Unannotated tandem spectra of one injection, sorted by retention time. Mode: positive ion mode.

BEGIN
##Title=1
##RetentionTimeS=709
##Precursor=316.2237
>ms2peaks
116.9494(7)
147.9823(4)
157.0964(6)
176.0008(7)
187.0174(4)
230.2523(12)
230.9552(7)
237.0757(5)
252.1936(7)
255.1587(6)
256.2930(23)
260.0034(11)
260.8593(5)
263.2053(5)
270.1214(20)
271.2462(38)
272.1551(4)
273.1396(9)
274.0966(9)
280.2435(16)
281.1860(26)
284.0875(7)
288.2594(7)
289.3359(9)
296.3417(7)
298.1944(100)
299.2290(68)
END

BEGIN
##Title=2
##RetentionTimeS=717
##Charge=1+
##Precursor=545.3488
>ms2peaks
179.1982(7)
217.0867(14)
228.2050(16)
248.1659(8)
249.9740(20)
256.2112(7)
283.0730(11)
301.8565(8)
313.0494(9)
329.2980(15)
351.3415(9)
359.3150(11)
360.2995(13)
373.2559(12)
383.4216(8)
447.2996(20)
459.0637(20)
460.1488(7)
463.4049(19)
464.2738(12)
475.5059(9)
481.4079(9)
482.4859(12)
485.2070(44)
486.4330(9)
487.3596(32)
495.2597(8)
498.4897(9)
500.2483(11)
501.2269(8)
502.0526(7)
502.8727(11)
510.5383(45)
527.2853(100)
528.2582(60)
536.6254(39)
END

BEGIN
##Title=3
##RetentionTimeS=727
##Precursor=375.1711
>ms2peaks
263.0470(27)
319.1095(100)
375.1724(99)
END

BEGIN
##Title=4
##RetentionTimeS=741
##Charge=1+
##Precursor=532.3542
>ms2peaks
319.1095(14)
375.1722(100)
431.2343(28)
END

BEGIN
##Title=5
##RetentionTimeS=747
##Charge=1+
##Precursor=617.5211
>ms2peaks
320.3297(100)
321.1366(4)
470.4530(4)
532.4424(26)
533.3236(6)
545.4717(21)
557.4376(6)
558.3682(4)
559.4831(38)
581.4956(9)
582.5117(7)
599.5571(15)
600.5104(20)
601.5872(5)
608.8007(9)
END

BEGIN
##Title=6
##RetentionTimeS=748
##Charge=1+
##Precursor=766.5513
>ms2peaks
375.1473(10)
431.2351(27)
487.2792(100)
END

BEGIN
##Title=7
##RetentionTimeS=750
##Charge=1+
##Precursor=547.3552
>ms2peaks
117.1504(36)
118.8379(33)
135.0394(39)
152.0163(41)
164.9213(100)
223.2581(32)
223.2710(32)
230.0760(34)
231.2007(34)
253.8755(35)
285.1544(39)
323.1921(43)
353.7444(35)
358.9526(46)
375.1729(75)
491.5864(34)
547.3474(49)
END

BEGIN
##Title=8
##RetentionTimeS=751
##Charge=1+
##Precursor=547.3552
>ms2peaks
208.0137(4)
249.9477(5)
362.3220(35)
431.3148(5)
465.2464(4)
487.2985(100)
511.4750(5)
528.5784(8)
529.3906(16)
530.4155(16)
END

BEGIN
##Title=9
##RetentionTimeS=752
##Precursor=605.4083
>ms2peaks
265.1715(10)
509.2665(6)
546.3246(24)
547.3559(100)
588.2874(9)
END

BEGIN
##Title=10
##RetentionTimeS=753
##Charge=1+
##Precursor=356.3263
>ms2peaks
97.9913(8)
232.1503(7)
318.2399(100)
320.2449(11)
343.8981(8)
END

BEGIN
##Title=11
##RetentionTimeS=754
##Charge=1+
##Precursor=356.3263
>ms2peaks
233.0884(12)
234.1970(16)
256.1385(7)
269.2885(7)
281.1664(6)
283.2227(11)
284.3134(10)
292.3667(4)
294.2868(7)
296.2899(4)
300.2077(6)
311.1679(7)
318.2779(100)
320.2889(19)
321.2864(8)
338.2869(49)
339.3911(14)
END

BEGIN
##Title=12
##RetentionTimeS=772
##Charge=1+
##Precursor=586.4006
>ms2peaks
194.9872(12)
219.1619(6)
263.1635(6)
307.0916(5)
344.0057(6)
387.3209(13)
409.1356(5)
419.2256(4)
431.2906(9)
445.2634(6)
487.4185(39)
489.4623(4)
499.4034(5)
501.1232(7)
502.1022(4)
504.2484(8)
512.3467(6)
523.4280(9)
525.3215(8)
526.3536(25)
528.3500(9)
535.1470(5)
544.3839(8)
545.3594(9)
550.2939(7)
555.7288(6)
568.4824(33)
569.4382(100)
577.4966(5)
END

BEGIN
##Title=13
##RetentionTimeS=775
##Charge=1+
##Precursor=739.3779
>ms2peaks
253.1589(12)
302.2311(6)
320.2424(14)
376.3111(10)
384.9512(5)
424.3038(4)
432.6816(5)
442.1956(9)
459.1537(6)
467.3767(10)
468.2214(5)
469.2875(6)
479.2549(9)
513.1110(7)
545.3724(100)
546.1104(7)
567.5234(5)
589.6026(7)
592.3102(4)
638.3632(4)
641.5953(9)
654.3593(6)
677.4695(9)
679.4055(16)
681.4760(9)
682.5739(7)
684.2894(5)
694.7162(4)
704.2540(8)
712.6141(10)
721.3098(42)
722.3196(39)
END

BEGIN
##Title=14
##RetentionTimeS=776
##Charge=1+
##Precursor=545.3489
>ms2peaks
163.0840(8)
208.0947(7)
258.0320(7)
263.2998(19)
279.2654(8)
280.1805(10)
301.3524(9)
308.1885(7)
345.3068(11)
357.1501(10)
371.2663(10)
383.2201(6)
391.2760(6)
392.3109(10)
411.1994(16)
415.4364(11)
427.3920(9)
429.5193(12)
432.3380(9)
436.2368(22)
446.4488(13)
454.0213(9)
459.4413(14)
460.4091(13)
467.7509(16)
484.3011(18)
485.2154(20)
487.8828(20)
489.2264(27)
503.5048(22)
510.5409(8)
516.6202(12)
518.2870(10)
526.4501(21)
527.7376(100)
528.8730(13)
END

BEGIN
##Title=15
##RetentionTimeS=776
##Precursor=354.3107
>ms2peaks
103.0752(100)
163.1333(5)
318.2403(75)
END

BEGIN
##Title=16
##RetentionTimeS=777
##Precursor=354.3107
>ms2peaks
103.0144(71)
175.1347(46)
267.1467(7)
282.2369(4)
296.3264(5)
318.2853(100)
336.3718(26)
337.3407(33)
END

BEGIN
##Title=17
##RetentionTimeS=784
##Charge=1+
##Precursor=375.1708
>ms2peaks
263.0471(46)
319.1096(100)
375.1726(58)
END

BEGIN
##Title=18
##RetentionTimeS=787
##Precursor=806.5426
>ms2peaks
320.2592(100)
509.3835(53)
606.8029(5)
607.7993(14)
788.5115(5)
END

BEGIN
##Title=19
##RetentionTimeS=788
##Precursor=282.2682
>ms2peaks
222.2036(4)
245.2519(4)
246.2096(43)
247.1920(45)
263.2771(5)
264.2198(100)
265.2107(92)
END

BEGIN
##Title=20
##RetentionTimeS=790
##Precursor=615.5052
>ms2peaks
318.2379(100)
319.2064(7)
320.3329(15)
408.6741(4)
475.4178(6)
531.3736(27)
533.4866(6)
597.4985(12)
598.5329(8)
END

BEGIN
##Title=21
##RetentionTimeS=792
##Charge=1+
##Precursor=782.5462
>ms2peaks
261.2157(5)
278.2614(6)
279.2417(15)
296.1848(100)
431.2621(4)
487.2905(9)
723.6376(8)
764.5441(13)
765.5989(4)
END

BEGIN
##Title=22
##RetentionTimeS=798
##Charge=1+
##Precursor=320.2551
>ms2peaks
263.0188(50)
263.9859(100)
302.2958(13)
303.2829(4)
END

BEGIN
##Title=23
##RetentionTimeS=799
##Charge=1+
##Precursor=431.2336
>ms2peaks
263.0468(39)
319.1093(100)
375.1723(69)
END

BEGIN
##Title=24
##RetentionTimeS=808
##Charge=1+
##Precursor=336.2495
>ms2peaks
165.0167(7)
180.1235(4)
194.1578(11)
206.0824(41)
208.1133(21)
220.1288(100)
291.3379(5)
318.2670(69)
319.3093(11)
END

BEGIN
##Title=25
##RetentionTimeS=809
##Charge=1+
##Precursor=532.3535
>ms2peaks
195.0029(14)
339.2891(6)
375.1721(49)
376.1754(100)
431.2337(24)
432.2376(94)
488.3006(43)
END

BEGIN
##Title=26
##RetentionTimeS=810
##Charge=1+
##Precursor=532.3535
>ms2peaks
431.2627(5)
432.2898(24)
487.3231(10)
488.2874(100)
516.4583(8)
END

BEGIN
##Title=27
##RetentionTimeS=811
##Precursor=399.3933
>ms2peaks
101.0960(11)
143.0105(13)
199.0733(100)
200.2011(7)
243.0995(4)
299.1618(37)
END

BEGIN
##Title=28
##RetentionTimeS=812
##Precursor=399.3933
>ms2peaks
198.9843(16)
200.1370(20)
299.1299(100)
END

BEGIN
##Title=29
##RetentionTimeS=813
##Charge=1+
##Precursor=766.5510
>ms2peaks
375.1614(10)
431.2168(30)
487.3098(100)
END

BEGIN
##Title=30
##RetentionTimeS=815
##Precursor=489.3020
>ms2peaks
376.2576(12)
377.2203(16)
431.2772(4)
432.3511(34)
433.3128(100)
END

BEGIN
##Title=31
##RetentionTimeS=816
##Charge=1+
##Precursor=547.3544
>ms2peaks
207.9723(7)
249.2333(4)
249.9215(19)
251.7314(5)
320.2458(4)
352.2146(5)
361.3905(6)
362.3398(16)
400.2805(6)
442.2411(7)
449.3133(6)
460.2329(7)
462.3758(5)
475.5645(12)
476.2589(8)
486.5090(6)
487.2962(100)
488.2623(17)
489.3436(12)
491.3452(6)
494.4424(4)
512.4326(7)
520.5311(5)
525.0953(6)
528.7717(11)
529.4499(68)
530.3389(27)
530.9962(4)
532.4487(5)
536.0946(5)
538.5373(79)
END

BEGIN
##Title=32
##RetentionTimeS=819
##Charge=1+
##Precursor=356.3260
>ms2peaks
103.9515(37)
116.1312(48)
138.1826(40)
156.8506(44)
166.0345(39)
217.2608(48)
266.2203(40)
284.2296(69)
297.0832(34)
302.2394(57)
318.2401(100)
319.1067(35)
323.2595(41)
END

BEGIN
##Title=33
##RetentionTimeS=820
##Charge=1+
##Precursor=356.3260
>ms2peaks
140.1730(6)
175.1562(9)
176.1452(5)
177.1167(5)
189.1677(5)
199.1509(5)
217.1582(6)
226.0441(7)
227.2516(4)
267.1734(6)
269.2316(4)
274.1648(4)
281.3387(4)
283.2928(20)
284.2731(60)
296.2584(13)
297.2769(7)
298.2730(12)
299.3740(5)
300.1730(17)
302.3515(18)
313.3577(12)
318.3646(48)
319.2635(4)
320.2616(33)
321.3316(7)
322.3222(5)
324.3378(5)
337.3204(10)
338.3251(100)
339.2045(37)
END

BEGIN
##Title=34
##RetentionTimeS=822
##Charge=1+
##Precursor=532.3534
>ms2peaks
431.2186(29)
487.3058(100)
515.3588(7)
END

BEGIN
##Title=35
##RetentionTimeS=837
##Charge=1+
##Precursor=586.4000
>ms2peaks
191.0881(4)
195.0023(9)
373.2015(5)
387.4072(13)
392.2517(13)
419.2249(8)
431.3574(4)
475.3055(4)
487.4515(13)
526.3049(11)
541.9643(6)
543.2076(4)
545.3423(5)
547.4404(11)
551.3191(7)
568.3600(23)
569.4122(100)
END

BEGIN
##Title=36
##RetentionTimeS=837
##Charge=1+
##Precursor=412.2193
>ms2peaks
257.0896(7)
298.0796(5)
313.1523(18)
355.1501(100)
356.1582(54)
412.2205(20)
END

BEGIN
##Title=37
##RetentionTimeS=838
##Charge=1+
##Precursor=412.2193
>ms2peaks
313.2352(9)
355.1716(33)
356.1920(100)
357.1042(5)
369.2651(14)
END

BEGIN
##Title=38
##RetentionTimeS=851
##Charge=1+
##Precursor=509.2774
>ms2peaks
197.0754(2)
309.1545(1)
321.2557(2)
337.1953(1)
347.2437(1)
371.3103(2)
377.3481(2)
385.2360(2)
397.1832(2)
417.1442(1)
418.8817(1)
422.2313(2)
424.3130(2)
427.2628(3)
437.9224(4)
449.3448(5)
451.4700(4)
453.3385(30)
454.3287(9)
463.3923(2)
465.1058(3)
466.0735(2)
473.4430(2)
474.4116(1)
477.3696(2)
490.5898(6)
491.4376(14)
492.3600(4)
497.8347(2)
501.0558(3)
509.2847(100)
END

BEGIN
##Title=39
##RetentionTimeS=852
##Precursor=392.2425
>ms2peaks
289.1913(7)
290.1710(20)
306.1750(30)
307.1826(100)
308.1753(88)
309.1623(11)
363.2708(5)
374.2457(85)
END

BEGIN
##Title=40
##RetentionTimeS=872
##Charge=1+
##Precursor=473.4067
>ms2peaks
129.0480(14)
136.9153(15)
230.7343(12)
232.9961(13)
237.0466(13)
248.1978(53)
261.0843(12)
290.2854(12)
293.1606(15)
316.1647(12)
327.1930(14)
337.2761(18)
351.2372(14)
353.2442(11)
358.6532(12)
360.8230(15)
388.2161(30)
389.1189(12)
391.4017(12)
397.2291(12)
399.4293(18)
409.3479(11)
411.3781(14)
413.3268(12)
414.2582(13)
415.3181(50)
416.3905(11)
417.2431(30)
418.4411(12)
431.3481(100)
437.4089(32)
446.3500(12)
455.4031(90)
456.2694(82)
457.3773(19)
459.0685(21)
END

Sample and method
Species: Homo sapiens
Mass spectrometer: LTQ Orbitrap Velos
Time: 3 hours
Material: Calu-3 2B4 cells
Method: lipidomics, positive mode
Treatment: MERS-CoV delta4b mutant infection
Dataset: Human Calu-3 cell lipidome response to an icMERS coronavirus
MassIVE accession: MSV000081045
